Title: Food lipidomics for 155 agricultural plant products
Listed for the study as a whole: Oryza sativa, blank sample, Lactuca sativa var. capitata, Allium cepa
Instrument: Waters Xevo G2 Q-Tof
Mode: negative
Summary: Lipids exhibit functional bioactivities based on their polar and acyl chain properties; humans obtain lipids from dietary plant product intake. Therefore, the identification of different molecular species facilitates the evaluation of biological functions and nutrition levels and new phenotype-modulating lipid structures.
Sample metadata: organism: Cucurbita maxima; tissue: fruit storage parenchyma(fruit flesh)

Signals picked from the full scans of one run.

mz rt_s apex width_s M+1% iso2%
257.818 163 4.5e2 3 - -
113.001 163 1.8e2 3 - -
144.883 164 2.1e2 3 - -
110.041 164 2.3e2 2 - -
695.458 164 2.3e2 3 - -
831.501 165 6.1e2 1 - -
219.847 165 4.6e2 3 - -
847.497 165 3.7e2 2 - -
465.305 165 6.4e2 2 - -
141.867 165 5.8e2 3 - -
322.716 166 5.2e2 5 - -
199.810 166 3.5e2 2 - -
697.497 166 2.0e2 2 - -
255.824 166 2.0e2 5 - -
143.867 166 2.6e2 5 - -
168.891 167 2.6e2 3 - -
693.443 167 4.6e2 1 - -
692.436 167 2.3e2 2 - -
180.918 168 4.7e2 3 - -
695.465 168 4.0e2 3 - -
144.883 168 4.1e2 4 - -
195.814 169 4.8e2 3 - -
168.887 169 3.2e2 3 - -
143.864 169 3.0e2 3 - -
693.449 169 5.3e2 5 - -
136.057 169 5.0e2 1 - -
199.804 169 3.1e2 2 - -
182.922 169 2.2e2 2 - -
164.834 169 2.2e2 2 - -
216.905 170 3.1e2 2 - -
261.891 170 2.1e2 2 - -
691.432 170 6.2e2 3 - -
322.703 170 5.4e2 1 - -
672.464 170 3.6e2 2 - -
142.883 170 2.5e2 4 - -
759.467 170 2.0e2 2 - -
320.716 171 4.7e2 4 - -
123.058 171 3.2e2 2 - -
324.712 171 2.1e2 4 - -
672.470 171 2.8e2 3 - -
187.863 171 6.3e2 4 - -
691.444 172 5.6e2 4 - -
137.011 172 3.1e2 2 - -
141.863 172 3.9e2 2 - -
732.437 172 1.9e2 2 - -
124.050 172 2.4e2 3 - -
164.839 173 2.9e2 4 - -
123.057 173 4.5e2 2 - -
199.805 174 3.4e2 3 - -
694.447 174 2.5e2 3 - -
969.576 174 2.3e2 2 - -
692.434 174 2.8e2 1 - -
134.036 174 2.6e2 4 - -
672.466 174 2.4e2 3 - -
697.462 175 3.4e2 2 - -
255.826 175 3.3e2 1 - -
199.807 175 4.5e2 2 - -
257.820 175 3.6e2 2 - -
142.882 175 3.0e2 4 - -
835.512 176 2.0e2 3 - -
699.492 176 1.9e2 2 - -
221.844 176 5.9e2 5 - -
182.837 176 1.9e2 3 - -
164.842 176 2.0e2 3 - -
106.041 177 3.5e2 2 - -
695.455 177 3.3e2 2 - -
303.940 177 2.1e2 2 - -
168.886 177 2.1e2 2 - -
320.715 177 3.4e2 4 - -
141.871 178 6.3e2 3 - -
694.440 178 5.3e2 2 - -
219.848 178 6.4e2 2 - -
670.455 178 5.0e2 3 - -
324.716 178 2.2e2 2 - -
617.410 179 5.7e2 2 - -
322.720 179 3.9e2 1 - -
134.866 179 2.7e2 4 - -
168.888 179 2.6e2 2 - -
672.467 179 2.6e2 2 - -
123.059 179 1.8e2 2 - -
132.869 179 2.8e2 3 - -
164.837 179 2.3e2 4 - -
144.880 179 2.7e2 3 - -
186.857 179 2.2e2 2 - -
261.895 180 2.7e2 2 - -
257.818 180 4.5e2 3 - -
255.821 180 4.0e2 3 - -
141.869 180 3.7e2 4 - -
137.009 180 2.9e2 3 - -
618.410 180 2.6e2 4 - -
188.855 180 2.3e2 2 - -
320.720 180 3.8e2 2 - -
695.465 181 3.5e2 2 - -
187.863 181 5.2e2 3 - -
694.451 181 4.0e2 2 - -
143.864 182 3.7e2 2 - -
189.859 182 3.5e2 3 - -
692.441 182 3.9e2 4 - -
144.883 182 3.4e2 2 - -
168.886 183 2.8e2 2 - -
670.448 183 6.0e2 5 - -
672.465 183 4.5e2 2 - -
322.714 183 3.4e2 2 - -
945.576 183 1.9e2 3 70 -
320.713 183 5.8e2 1 - -
221.843 183 4.9e2 3 - -
143.870 183 2.3e2 2 - -
767.402 183 1.9e2 2 - -
261.891 183 2.8e2 2 - -
123.057 184 3.0e2 1 - -
255.824 184 2.4e2 2 - -
695.459 184 4.0e2 2 - -
187.859 184 3.8e2 3 - -
257.821 184 3.5e2 1 - -
694.449 184 2.4e2 2 - -
199.809 185 3.7e2 3 - -
858.550 185 3.2e2 2 - -
141.866 185 2.9e2 2 - -
174.958 185 2.3e2 6 - -
134.866 185 3.2e2 1 - -
673.483 186 2.0e2 3 - -
692.428 187 3.0e2 1 - -
320.712 187 3.0e2 2 - -
187.864 187 3.0e2 2 - -
106.038 187 2.8e2 1 - -
142.882 187 2.7e2 2 - -
143.863 187 1.9e2 2 - -
832.526 187 2.2e2 3 - -
160.842 187 6.5e2 3 - -
693.451 187 6.4e2 13 - -
827.496 187 2.5e2 1 - -
691.430 188 5.2e2 2 - -
694.452 188 4.6e2 3 - -
611.389 188 5.6e2 2 31 -
734.480 188 5.1e2 2 - -
828.511 188 3.7e2 2 - -
745.478 188 2.7e2 2 - -
148.052 188 2.7e2 2 - -
834.538 188 2.5e2 3 - -
136.050 188 2.3e2 2 - -
837.539 188 2.6e2 3 - -
610.397 188 6.8e2 4 - -
695.470 188 4.6e2 4 - -
636.406 189 3.3e2 3 - -
167.877 189 2.3e2 3 - -
169.878 189 2.0e2 2 - -
744.488 190 6.8e2 3 - -
257.813 190 2.9e2 2 - -
261.894 190 2.4e2 4 - -
318.722 190 2.3e2 1 - -
324.707 190 2.2e2 2 - -
141.869 190 3.7e2 2 - -
255.825 190 3.3e2 5 - -
789.387 190 1.8e2 2 - -
219.842 191 6.9e2 2 - -
936.454 191 5.9e2 2 - -
922.609 191 3.4e2 1 - -
840.494 191 3.1e2 3 - -
670.464 191 6.3e2 1 - -
951.483 191 1.9e2 2 - -
189.858 192 3.8e2 5 - -
836.560 192 1.9e2 4 - -
599.384 192 3.6e2 2 - -
320.715 192 3.2e2 4 - -
598.384 192 2.7e2 3 - -
123.057 192 1.8e2 1 - -
144.881 193 4.4e2 2 - -
257.812 193 2.6e2 2 - -
182.921 193 2.2e2 3 - -
855.479 194 2.0e2 3 - -
694.464 194 2.6e2 2 - -
633.442 195 4.4e2 4 - -
1296.657 195 4.5e2 4 - -
142.883 195 2.5e2 8 - -
187.864 196 4.9e2 3 - -
1298.664 196 3.3e2 3 - -
164.834 196 3.0e2 4 - -
143.864 196 2.8e2 3 - -
182.836 196 2.4e2 5 - -
736.249 197 4.5e2 4 - -
106.039 197 2.2e2 5 - -
746.501 197 2.1e2 2 - -
261.893 197 2.0e2 2 - -
767.424 198 2.1e2 7 - -
672.463 198 4.3e2 2 - -
199.804 198 4.0e2 2 - -
168.989 198 2.6e2 1 - -
144.884 198 1.9e2 6 - -
765.469 198 4.6e2 2 - -
141.867 198 2.8e2 4 - -
813.497 199 2.1e2 4 - -
660.464 200 6.3e2 4 - -
665.456 200 4.4e2 3 - -
142.885 200 4.3e2 6 - -
635.459 201 5.0e2 6 - -
123.056 201 4.0e2 8 - -
136.049 201 2.4e2 7 - -
322.713 202 4.2e2 11 - -
736.279 202 4.0e2 5 - -
182.837 202 1.8e2 6 - -
697.483 203 2.3e2 6 - -
817.498 204 5.3e2 4 - -
199.804 204 4.2e2 3 - -
106.039 204 3.1e2 5 - -
670.450 205 5.1e2 2 - -
137.033 205 3.8e2 2 - -
219.849 205 4.6e2 4 - -
141.865 205 2.3e2 2 - -
806.499 205 2.2e2 3 - -
142.882 206 3.0e2 3 - -
1325.690 206 2.3e2 2 - -
693.452 206 5.9e2 8 - -
1361.686 206 3.4e2 2 - -
195.809 206 3.9e2 2 - -
695.473 206 5.7e2 4 - -
805.488 206 3.4e2 2 - -
1324.691 207 6.1e2 2 - -
187.857 207 4.0e2 3 - -
1362.672 207 3.3e2 1 - -
226.903 207 1.8e2 3 - -
1360.671 207 4.5e2 3 - -
672.472 207 4.1e2 2 - -
1310.711 207 4.0e2 3 - -
162.839 207 5.7e2 15 - -
143.863 207 2.4e2 3 - -
707.455 208 2.1e2 5 - -
219.845 208 4.2e2 2 - -
137.009 208 4.0e2 2 - -
324.711 208 2.3e2 8 - -
199.805 208 2.2e2 3 - -
696.462 208 3.8e2 2 - -
142.880 208 3.8e2 4 - -
320.713 208 3.7e2 4 - -
800.540 208 3.3e2 5 - -
1050.586 209 5.4e2 3 - -
787.506 209 5.4e2 3 - -
1019.608 209 2.4e2 3 - -
995.605 210 6.4e2 5 - -
914.480 210 5.3e2 4 - -
1020.608 210 3.6e2 6 - -
136.052 210 2.1e2 8 - -
997.602 211 2.9e2 5 - -
485.294 212 2.1e2 11 - -
109.042 214 6.2e2 9 - -
444.352 214 3.5e2 9 - -
671.476 215 5.2e2 9 - -
958.588 216 5.1e2 8 - -
874.490 216 4.8e2 5 - -
836.539 216 2.6e2 5 - -
772.526 218 2.0e2 8 - -
694.455 219 3.3e2 18 - -
696.468 220 3.2e2 10 36 -
756.490 221 4.3e2 7 - -
672.473 221 1.9e2 11 - -
798.530 224 4.7e2 8 - -
369.337 225 4.0e2 5 - -
142.882 225 2.0e2 17 - -
691.430 231 7.0e2 16 - -
989.610 231 4.9e2 6 - -
761.562 231 3.3e2 12 - -
1000.625 233 3.9e2 6 - -
671.457 234 5.8e2 15 - -
741.518 235 6.4e2 11 - -
693.443 235 5.7e2 11 - -
1149.663 235 4.8e2 7 - -
692.439 235 4.4e2 20 - -
868.533 235 3.1e2 11 - -
1470.038 238 5.7e2 6 - -
1435.988 238 3.2e2 6 - -
804.571 238 2.7e2 11 - -
851.549 238 2.6e2 12 - -
1441.014 242 2.4e2 9 - -
695.457 242 2.0e2 13 - -
144.882 244 3.1e2 27 - -
1584.147 246 2.8e2 7 - -
696.475 246 2.5e2 10 - -
699.495 246 2.1e2 6 - -
839.556 247 4.4e2 7 - -
1559.098 247 2.7e2 5 - -
870.551 248 6.0e2 5 - -
148.051 248 2.2e2 11 - -
1561.119 249 5.1e2 7 - -
691.448 249 4.8e2 9 - -
793.542 249 3.4e2 12 - -
758.538 249 2.9e2 4 - -
1470.032 250 4.6e2 4 - -
1475.083 250 4.0e2 6 - -
838.585 252 3.8e2 8 - -
942.617 252 2.8e2 4 - -
124.052 253 4.1e2 7 - -
977.603 253 2.2e2 5 - -
863.564 254 4.6e2 7 - -
743.544 254 4.0e2 11 - -
1498.066 255 7.0e2 9 45 -
832.576 255 3.4e2 9 - -
671.454 257 5.4e2 9 - -
870.564 257 4.3e2 12 - -
808.557 257 3.5e2 6 - -
965.635 257 2.7e2 5 - -
112.997 257 2.4e2 6 - -
871.548 258 2.6e2 17 - -
867.569 258 2.4e2 11 - -
820.547 259 6.2e2 11 - -
768.556 259 5.0e2 10 - -
1586.102 259 3.1e2 8 - -
187.942 259 1.9e2 8 - -
811.562 260 6.1e2 5 - -
793.529 260 5.4e2 9 - -
1587.140 260 4.5e2 8 - -
672.469 260 3.4e2 8 - -
137.012 260 1.9e2 8 - -
824.539 260 4.0e2 7 - -
197.806 260 3.6e2 4 - -
782.512 260 2.2e2 6 - -
819.539 262 6.9e2 7 - -
320.718 262 2.4e2 13 - -
854.533 262 5.3e2 6 - -
322.715 262 4.8e2 5 - -
144.884 262 3.6e2 9 - -
1470.079 262 2.6e2 5 - -
857.571 262 2.0e2 6 - -
845.577 263 4.3e2 8 - -
778.565 263 2.8e2 9 - -
1559.122 263 1.8e2 10 - -
697.475 264 3.7e2 3 - -
485.285 264 2.0e2 4 - -
794.542 265 5.9e2 12 - -
1006.626 265 4.7e2 6 - -
980.623 265 4.2e2 7 - -
943.640 265 2.9e2 8 - -
854.503 265 2.6e2 4 - -
844.549 266 4.2e2 8 - -
1497.091 267 6.2e2 4 110 -
1434.057 268 4.9e2 5 - -
797.535 268 2.1e2 7 - -
872.578 269 6.4e2 9 59 -
137.007 269 5.0e2 6 - -
144.881 270 4.2e2 8 - -
672.466 270 3.4e2 7 - -
823.575 270 1.9e2 7 - -
142.884 270 1.9e2 9 - -
863.591 271 5.2e2 4 - -
813.548 271 2.3e2 7 - -
123.055 271 2.1e2 5 - -
877.534 273 6.5e2 6 - -
745.568 273 3.7e2 11 - -
851.590 273 3.9e2 3 - -
873.560 273 3.7e2 3 - -
775.563 273 2.5e2 3 - -
797.555 273 2.3e2 4 - -
1590.145 273 2.2e2 6 - -
845.574 274 1.9e2 6 - -
857.526 275 3.9e2 4 - -
745.531 275 2.3e2 4 - -
862.516 275 1.8e2 4 - -
813.571 275 4.6e2 3 67 -
694.449 275 3.9e2 4 - -
696.474 275 2.5e2 1 - -
714.501 276 4.0e2 5 - -
873.585 276 3.6e2 4 - -
195.811 276 3.2e2 5 - -
792.531 277 3.1e2 6 - -
485.279 277 2.7e2 2 - -
840.579 277 2.8e2 5 76 -
882.559 277 6.3e2 6 - -
320.717 277 3.3e2 7 - -
142.886 277 3.2e2 5 - -
715.522 278 3.7e2 3 - -
219.841 278 2.9e2 4 - -
884.545 278 2.0e2 3 - -
847.590 278 5.4e2 4 73 -
695.457 278 4.5e2 8 - -
322.708 278 3.2e2 5 - -
769.552 278 2.6e2 1 - -
845.579 278 2.0e2 2 - -
793.537 278 6.4e2 4 - -
795.543 278 3.7e2 5 - -
823.560 278 3.6e2 4 - -
880.522 278 2.2e2 2 - -
868.629 278 2.0e2 3 - -
819.554 279 5.1e2 6 - -
812.549 279 2.7e2 3 - -
137.006 279 2.2e2 3 - -
572.498 279 6.1e2 2 - -
870.548 279 3.7e2 2 - -
130.042 279 1.9e2 5 - -
670.450 280 6.3e2 6 - -
824.540 280 4.6e2 3 - -
778.580 280 3.9e2 3 - -
134.033 280 2.9e2 4 - -
124.050 280 2.8e2 4 - -
697.502 280 2.3e2 2 - -
873.577 280 2.3e2 3 - -
696.474 280 2.2e2 2 - -
694.463 280 3.3e2 3 - -
853.543 280 3.2e2 4 - -
854.514 280 2.8e2 3 - -
827.559 280 2.4e2 3 - -
169.881 280 2.1e2 2 - -
882.551 280 6.9e2 7 - -
